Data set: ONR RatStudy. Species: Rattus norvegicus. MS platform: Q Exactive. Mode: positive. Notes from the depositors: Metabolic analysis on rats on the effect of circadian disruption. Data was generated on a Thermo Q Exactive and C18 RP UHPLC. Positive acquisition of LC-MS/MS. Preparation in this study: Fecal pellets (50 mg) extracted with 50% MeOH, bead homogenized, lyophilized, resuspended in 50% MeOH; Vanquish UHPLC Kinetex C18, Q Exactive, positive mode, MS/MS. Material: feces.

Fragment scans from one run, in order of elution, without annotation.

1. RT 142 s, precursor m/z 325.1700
<peak_mz>55.0548 83.0857 86.0965 126.0914 136.0757 164.0708 165.0742 182.0813 183.0848</peak_mz>
<I>0.02 0.05 0.02 0.09 0.11 1.00 0.11 0.77 0.08</I>

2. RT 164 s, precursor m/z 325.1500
<peak_mz>55.0548 69.0703 70.0656 81.0699 86.0967 95.0856 105.0698 107.0493 107.0857 110.0714 146.0578 156.0768 160.0759 161.0794 164.0704 177.1031 202.0840 203.0867 261.0418 262.0448 278.2230 289.1804</peak_mz>
<I>0.03 0.04 0.03 0.04 0.07 0.04 0.03 0.08 0.03 0.17 0.07 0.12 1.00 0.10 0.05 0.06 0.37 0.03 0.19 0.03 0.06 0.05</I>

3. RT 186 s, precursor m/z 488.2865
<peak_mz>86.0966 110.0714 178.0976 179.1012 180.1020 184.1082 196.1082 197.1118 345.1444 488.2873</peak_mz>
<I>0.02 0.07 0.22 0.02 0.04 0.07 1.00 0.09 0.03 0.22</I>

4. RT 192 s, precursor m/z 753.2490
<peak_mz>70.0655 86.0965 168.1022 180.1020 181.1054 293.1859 294.1891 299.1385 300.1419 305.1852 461.0686 462.0729</peak_mz>
<I>0.03 0.04 0.18 1.00 0.09 0.11 0.02 0.63 0.11 0.08 0.11 0.02</I>

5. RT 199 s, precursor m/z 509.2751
<peak_mz>86.0965 126.0914 144.0809 145.0843 168.1020 180.1020 181.1055 217.0975 293.1856 305.1855</peak_mz>
<I>0.02 0.02 0.29 0.02 0.13 1.00 0.09 0.11 0.07 0.07</I>

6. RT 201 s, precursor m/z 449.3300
<peak_mz>67.0547 69.0701 81.0701 85.0651 86.0967 93.0698 95.0855 107.0856 109.1013 110.0714 119.0857 121.1012 133.1015 135.1169 145.1015 157.1016 159.1175 377.2848 395.2949 412.2950 413.3078 414.3086</peak_mz>
<I>0.38 0.43 0.95 0.42 0.63 0.58 0.80 0.89 1.00 0.54 0.51 0.64 0.46 0.43 0.49 0.40 0.52 0.44 0.93 0.44 0.80 0.41</I>

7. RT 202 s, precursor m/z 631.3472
<peak_mz>202.0839 327.1678 328.1711</peak_mz>
<I>0.17 1.00 0.17</I>

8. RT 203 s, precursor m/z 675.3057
<peak_mz>122.0600 126.0914 179.0943 180.1020 181.1055 204.0326 305.1856 345.1811 383.1274 384.1305 470.2653 471.2681</peak_mz>
<I>0.03 0.02 0.02 1.00 0.09 0.02 0.03 0.03 0.57 0.10 0.07 0.02</I>

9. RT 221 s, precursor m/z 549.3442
<peak_mz>180.1018 285.1593 299.1751 300.1825 301.1862 424.2593 425.2671 426.2720 481.2466 499.2571 549.3416</peak_mz>
<I>0.03 0.02 0.39 1.00 0.18 0.06 0.11 0.03 0.03 0.02 0.31</I>

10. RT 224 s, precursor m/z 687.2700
<peak_mz>126.0916 168.1026 180.1021 181.1060 273.1236 293.1865 305.1864 315.1335 316.1371</peak_mz>
<I>0.02 0.09 0.85 0.07 0.03 0.07 0.05 1.00 0.18</I>

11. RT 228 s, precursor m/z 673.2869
<peak_mz>86.0967 180.1021 181.1062 299.1381 300.1426 305.1848 381.1123 382.1157</peak_mz>
<I>0.04 1.00 0.07 0.16 0.06 0.09 0.59 0.10</I>

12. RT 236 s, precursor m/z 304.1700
<peak_mz>124.0758 134.0966 138.0915 148.0757 166.0864 167.0900 180.1020 215.1184 226.1229 228.1253 230.1415 231.1475 243.1493 244.1527 245.1560 267.1494 285.1596 304.1728</peak_mz>
<I>0.05 0.02 0.02 0.07 0.19 0.03 0.26 0.03 0.02 0.03 0.06 0.02 1.00 0.26 0.02 0.03 0.05 0.32</I>

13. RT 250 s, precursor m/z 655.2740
<peak_mz>95.0861 180.1026 315.2579 584.7248 596.2601 614.7325 655.2746</peak_mz>
<I>0.09 0.32 0.07 0.07 0.08 0.08 1.00</I>

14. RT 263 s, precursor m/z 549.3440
<peak_mz>126.0911 132.0808 134.0966 180.1022 181.1056 257.1650 258.1687 305.1860</peak_mz>
<I>0.02 0.02 0.18 1.00 0.09 0.31 0.04 0.04</I>

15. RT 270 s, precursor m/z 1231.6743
<peak_mz>180.1020 224.0597 242.0705 331.1323 343.1344 349.1440 350.1471 361.1438 367.1545 368.1579 372.1601 385.1440 456.2173 510.2281 511.2308 635.3124</peak_mz>
<I>0.03 0.10 0.03 0.14 0.02 1.00 0.12 0.03 0.26 0.03 0.02 0.09 0.08 0.12 0.02 0.06</I>

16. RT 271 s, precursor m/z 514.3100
<peak_mz>126.0915 180.1021 181.1055 224.0599 242.0705 305.1857 318.1595 318.6605 331.1317 349.1441 350.1465 367.1546</peak_mz>
<I>0.03 1.00 0.12 0.06 0.02 0.04 0.07 0.03 0.03 0.19 0.04 0.05</I>

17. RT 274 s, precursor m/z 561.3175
<peak_mz>104.1072 108.0808 126.0912 150.0913 168.1021 169.1053 180.1021 181.1057 205.1228 223.1335 275.1754 293.1858 294.1892</peak_mz>
<I>0.06 0.04 0.02 0.04 0.28 0.03 1.00 0.08 0.03 0.04 0.04 0.13 0.02</I>

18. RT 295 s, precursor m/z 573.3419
<peak_mz>146.0578 148.0735 180.1020 184.0742 202.0841 203.0876 281.1625 315.1676 316.1712 327.1682 328.1714 573.3431</peak_mz>
<I>0.14 0.26 0.04 0.02 1.00 0.11 0.04 0.60 0.11 0.31 0.06 0.14</I>

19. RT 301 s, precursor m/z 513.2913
<peak_mz>55.0533 55.0563 57.0689 83.0838 83.0894 95.0835 107.0834 109.0989 126.0890 180.0993 310.1794 311.1814 328.1906 329.1947 345.2411 370.2010 388.2121 389.2155 441.3350 442.3402 495.3459 496.3459</peak_mz>
<I>0.04 0.03 0.03 0.09 0.03 0.04 0.03 0.03 0.14 0.04 0.12 0.03 0.31 0.06 0.03 0.05 1.00 0.24 0.06 0.03 0.05 0.03</I>

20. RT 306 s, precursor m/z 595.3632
<peak_mz>81.0700 83.0855 89.0597 93.0699 95.0856 97.1013 109.1013 121.1012 125.0961 145.1010 159.1170 180.1022 181.1061 185.1174 189.1126 281.1721 282.1753 303.1708 337.1773 338.1816 355.2629 373.2749</peak_mz>
<I>0.03 0.03 0.02 0.02 0.03 0.03 0.03 0.03 0.03 0.03 0.02 0.18 0.02 0.03 0.06 1.00 0.14 0.06 0.20 0.04 0.13 0.02</I>

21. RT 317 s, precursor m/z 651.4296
<peak_mz>81.0692 95.0855 109.1003 125.0961 149.0962 180.1020 244.1366 245.1539 259.0636 262.1461 263.1635 331.1359 333.1495 334.1713 335.1667 336.1698 352.1826 353.1778 354.1809 371.1878 376.1932 394.2056</peak_mz>
<I>0.02 0.02 0.02 0.06 0.22 0.02 0.03 0.08 0.03 0.02 0.02 0.02 0.07 0.03 0.84 0.16 0.04 1.00 0.20 0.02 0.03 0.03</I>

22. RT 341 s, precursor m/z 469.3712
<peak_mz>57.0705 69.0703 70.0655 71.0688 71.0859 73.0287 81.0703 85.1014 89.0599 95.0856 98.0602 98.9844 109.1012 123.1170 155.0105 167.1182 308.2938 319.2600 336.2895 405.3481 406.3512 469.3747</peak_mz>
<I>0.04 0.02 1.00 0.05 0.03 0.02 0.04 0.02 0.04 0.03 0.02 0.06 0.03 0.02 0.16 0.05 0.07 0.04 0.06 0.24 0.11 0.04</I>

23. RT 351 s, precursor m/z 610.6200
<peak_mz>59.0497 71.0857 73.0471 81.0699 91.0574 95.0856 109.1009 187.1113 239.0959 281.2946 282.2783 283.2820 285.0112 299.3043 309.3266 310.3087 311.3123 327.3369 355.0692 356.0695 565.5660 566.5712</peak_mz>
<I>0.03 0.04 0.04 0.04 0.11 0.05 0.03 0.04 0.05 0.32 1.00 0.18 0.04 0.22 0.25 0.92 0.15 0.27 0.11 0.03 0.27 0.17</I>

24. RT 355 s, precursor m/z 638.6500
<peak_mz>299.1386 309.3259 310.3088 311.3133 327.3368 328.3404 593.5984 594.6021</peak_mz>
<I>0.16 0.39 1.00 0.19 0.30 0.07 0.15 0.07</I>

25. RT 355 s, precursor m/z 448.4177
<peak_mz>69.0703 81.0701 95.0856 109.1014 151.0753 164.0834 165.0912 166.0946 167.0967 177.0908 205.1223 206.1260 385.3471 386.3495 429.3689 430.3731</peak_mz>
<I>0.05 0.02 0.05 0.04 0.02 0.36 1.00 0.54 0.09 0.04 0.10 0.09 0.22 0.09 0.20 0.02</I>

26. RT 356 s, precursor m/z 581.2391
<peak_mz>213.1013 225.1025 226.0741 227.1184 229.0973 240.0892 241.0973 242.1002 253.0972 254.1010 255.1128 281.2959 282.2789 283.1075 284.1110 295.1072 296.1108 297.1229 299.1386 463.2122 537.2507 581.2347</peak_mz>
<I>0.05 0.08 0.09 0.04 0.07 0.04 0.62 0.08 0.46 0.06 0.10 0.03 0.09 1.00 0.18 0.36 0.05 0.13 0.15 0.06 0.04 0.04</I>

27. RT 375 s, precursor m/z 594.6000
<peak_mz>59.0497 120.9972 241.1901 242.3051 306.3296 309.3264 310.3090 311.3143 327.3363 328.3353 437.9721 451.3558 452.3603 474.6577</peak_mz>
<I>0.03 0.03 0.04 0.03 0.03 0.27 1.00 0.33 0.24 0.03 0.03 0.20 0.04 0.04</I>

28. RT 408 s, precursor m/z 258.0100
<peak_mz>87.9771 90.9768 104.0084 105.0039 107.0604 147.0143 155.9642 163.9653 190.0200</peak_mz>
<I>1.00 0.22 0.84 0.05 0.06 0.17 0.03 0.03 0.29</I>

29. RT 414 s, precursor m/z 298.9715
<peak_mz>87.9770 89.0598 90.9767 104.0084 133.0861 135.0027 162.9980 164.0012 184.8888 190.0203 230.9853</peak_mz>
<I>0.10 0.08 0.42 0.09 0.08 0.05 1.00 0.05 0.13 0.03 0.07</I>

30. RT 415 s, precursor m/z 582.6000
<peak_mz>64.9779 82.9802 89.0594 90.9770 109.9868 120.0058 281.2949 282.2784 282.3054 283.2825 299.3063 300.3100 308.7812 353.2201 398.6799 422.1882 537.5358 538.5420</peak_mz>
<I>0.07 0.03 0.04 0.04 0.04 0.04 0.29 1.00 0.05 0.24 0.24 0.05 0.04 0.04 0.05 0.04 0.19 0.06</I>

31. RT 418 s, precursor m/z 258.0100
<peak_mz>87.9771 90.9767 104.0083 105.0037 105.0107 120.9872 147.0141 148.0091 190.0195</peak_mz>
<I>1.00 0.13 0.77 0.11 0.02 0.05 0.15 0.02 0.18</I>

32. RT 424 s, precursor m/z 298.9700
<peak_mz>87.9771 89.0597 90.9767 104.0084 133.0859 135.0028 162.9979 164.0011 184.8891 190.0200 230.9859</peak_mz>
<I>0.09 0.03 0.38 0.07 0.03 0.05 1.00 0.06 0.13 0.04 0.08</I>

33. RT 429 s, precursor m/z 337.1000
<peak_mz>58.0770 64.9779 90.9767 107.0607 158.9643 224.2222 226.9519 296.1512 337.1040</peak_mz>
<I>0.04 0.21 1.00 0.05 0.47 0.05 0.18 0.10 0.61</I>

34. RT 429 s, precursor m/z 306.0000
<peak_mz>62.9822 64.9779 90.9767 101.0711 170.0302 170.9647 171.0337 180.1012 268.3111</peak_mz>
<I>0.02 0.10 0.29 0.07 1.00 0.03 0.08 0.03 0.02</I>

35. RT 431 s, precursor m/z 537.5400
<peak_mz>64.9776 73.0471 90.9770 91.0577 149.0445 158.9635 167.0555 281.2950 282.2783 283.2824 299.0614 299.3052 300.0637 300.3091 301.0600</peak_mz>
<I>0.05 0.03 0.03 0.06 0.03 0.02 0.09 0.25 1.00 0.18 0.20 0.17 0.08 0.02 0.03</I>

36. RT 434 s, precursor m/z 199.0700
<peak_mz>59.0608 62.9822 74.0968 90.9767 98.0601 100.0759 117.0212 139.0868 158.1543 182.0481</peak_mz>
<I>0.03 0.04 0.10 1.00 0.02 0.03 0.05 0.04 0.04 0.16</I>

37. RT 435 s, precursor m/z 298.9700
<peak_mz>87.9771 89.0598 90.9768 95.0104 104.0082 133.0860 135.0029 162.9979 164.0014 184.8891 190.0196 230.9851</peak_mz>
<I>0.09 0.03 0.41 0.03 0.05 0.02 0.03 1.00 0.04 0.14 0.05 0.07</I>

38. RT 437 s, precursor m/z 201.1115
<peak_mz>59.0610 90.9767 119.0185 160.0867 161.0690 161.0952 184.0452 201.1137</peak_mz>
<I>0.04 1.00 0.04 0.05 0.05 0.03 0.09 0.30</I>

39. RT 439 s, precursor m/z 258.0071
<peak_mz>62.9821 80.9481 87.9771 90.9768 104.0083 105.0037 120.9874 147.0144 148.0095 155.9642 190.0200 200.1179</peak_mz>
<I>0.02 0.11 1.00 0.18 0.74 0.09 0.07 0.17 0.05 0.04 0.25 0.02</I>

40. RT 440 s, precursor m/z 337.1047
<peak_mz>64.9778 73.0291 90.9767 132.9876 158.9643 172.0869 184.8893 196.9067 226.9513 305.8676 337.1043</peak_mz>
<I>0.15 0.04 1.00 0.06 0.47 0.04 0.03 0.03 0.27 0.03 0.33</I>

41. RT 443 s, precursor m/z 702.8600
<peak_mz>57.0706 59.0498 73.0290 89.0597 90.9767 108.0893 158.9642 162.9981 226.9300 226.9520 294.9404 362.9253</peak_mz>
<I>0.03 0.04 0.04 0.03 0.49 0.03 0.60 0.04 0.04 1.00 0.03 0.12</I>

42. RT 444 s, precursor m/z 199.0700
<peak_mz>59.0609 62.9823 74.0967 90.9767 98.0603 100.0759 115.9647 117.0214 139.0865 158.1543 182.0482</peak_mz>
<I>0.02 0.04 0.09 1.00 0.02 0.02 0.02 0.05 0.03 0.05 0.15</I>

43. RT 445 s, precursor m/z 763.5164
<peak_mz>59.0609 60.0449 101.0710 102.0743</peak_mz>
<I>0.34 0.10 1.00 0.03</I>

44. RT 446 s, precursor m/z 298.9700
<peak_mz>64.9777 87.9771 89.0599 90.9767 104.0085 135.0027 162.9980 164.0016 184.8889 190.0198 230.9857 283.1744</peak_mz>
<I>0.02 0.08 0.03 0.40 0.06 0.03 1.00 0.04 0.13 0.04 0.05 0.02</I>

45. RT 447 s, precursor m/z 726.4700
<peak_mz>59.9009 64.9779 88.0971 90.9768 226.9531 657.9559 685.4366 686.4356</peak_mz>
<I>0.04 0.05 0.04 0.18 0.06 0.05 1.00 0.52</I>

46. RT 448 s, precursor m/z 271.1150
<peak_mz>64.9778 70.9742 79.9855 90.9767 114.9256 124.0871 133.9822 135.0029 136.0069 148.0873 149.0710 162.9978 184.8888 190.0968 213.1146 225.1101 230.0908 230.1404 231.0865 231.1242 271.1153</peak_mz>
<I>0.04 0.01 0.01 0.10 0.01 0.07 0.02 0.43 0.02 0.06 0.02 0.26 0.06 0.02 0.02 0.02 0.05 0.37 0.02 0.16 1.00</I>

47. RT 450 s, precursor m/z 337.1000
<peak_mz>62.9822 64.9779 89.0597 90.9767 132.9870 158.9644 164.8929 172.0876 184.8887 191.0268 213.1131 226.9521 296.1489 296.9046 321.9789 331.2481 337.1033</peak_mz>
<I>0.02 0.06 0.03 1.00 0.03 0.64 0.02 0.03 0.04 0.02 0.03 0.29 0.05 0.02 0.03 0.03 0.22</I>

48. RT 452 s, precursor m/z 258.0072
<peak_mz>80.9481 87.9771 90.9767 104.0083 105.0038 120.9873 147.0140 148.0092 190.0199</peak_mz>
<I>0.10 1.00 0.15 0.79 0.08 0.06 0.18 0.04 0.25</I>

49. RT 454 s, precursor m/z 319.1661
<peak_mz>53.0443 57.9316 64.9779 72.1022 80.9479 82.9449 90.9766 182.8937 184.8895 274.1294 278.7284 319.1661</peak_mz>
<I>0.02 0.02 0.04 0.03 0.04 0.22 0.04 0.04 0.04 0.03 0.03 1.00</I>

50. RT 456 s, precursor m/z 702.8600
<peak_mz>73.0287 89.0599 90.9766 158.9639 162.9974 226.9517 294.9390 362.9265 526.8876</peak_mz>
<I>0.03 0.03 0.46 0.39 0.03 1.00 0.02 0.13 0.02</I>

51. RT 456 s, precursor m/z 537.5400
<peak_mz>62.0503 64.9779 73.0472 90.9768 91.0577 149.0452 167.0091 167.0559 184.8932 196.2450 281.2950 282.2783 283.2820 299.0612 299.3060 300.0619 301.0601 497.2218</peak_mz>
<I>0.03 0.07 0.03 0.13 0.14 0.04 0.04 0.17 0.03 0.04 0.30 1.00 0.20 0.40 0.27 0.15 0.05 0.04</I>

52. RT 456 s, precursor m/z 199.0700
<peak_mz>59.0609 62.9822 74.0967 90.9767 100.0757 117.0214 139.0868 158.1541 182.0480</peak_mz>
<I>0.02 0.03 0.08 1.00 0.03 0.06 0.03 0.06 0.16</I>

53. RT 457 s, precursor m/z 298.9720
<peak_mz>87.9771 89.0598 90.9767 95.0105 104.0084 135.0027 162.9979 164.0013 184.8891 190.0196 230.9854</peak_mz>
<I>0.05 0.03 0.35 0.02 0.04 0.04 1.00 0.05 0.10 0.04 0.07</I>

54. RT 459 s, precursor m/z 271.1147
<peak_mz>59.0609 71.9028 90.9768 124.0870 133.9825 135.0029 136.0060 148.0862 149.0710 162.9980 184.8889 189.1137 213.1144 225.1101 230.0912 230.1405 231.0879 231.1244 271.1151</peak_mz>
<I>0.02 0.01 0.11 0.06 0.02 0.45 0.01 0.08 0.02 0.19 0.01 0.04 0.02 0.04 0.02 0.54 0.01 0.27 1.00</I>

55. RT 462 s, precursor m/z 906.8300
<peak_mz>90.9768 158.9643 226.9518 227.9549 294.9391 362.9265 430.9139</peak_mz>
<I>0.37 0.48 1.00 0.03 0.03 0.15 0.10</I>

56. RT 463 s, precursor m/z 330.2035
<peak_mz>57.9354 124.0871 148.0873 165.1137 166.0979 182.8887 204.8730 207.1244 208.1279 208.8833 222.8836 226.8784 226.8954 236.8782 244.8890 248.8622 254.8886 264.8730 265.8745 266.8733 282.8832 284.8838</peak_mz>
<I>0.09 0.50 0.09 0.47 0.11 0.10 0.19 0.65 0.08 0.14 0.08 0.44 0.10 0.08 0.41 0.08 0.09 0.36 0.07 1.00 0.15 0.59</I>
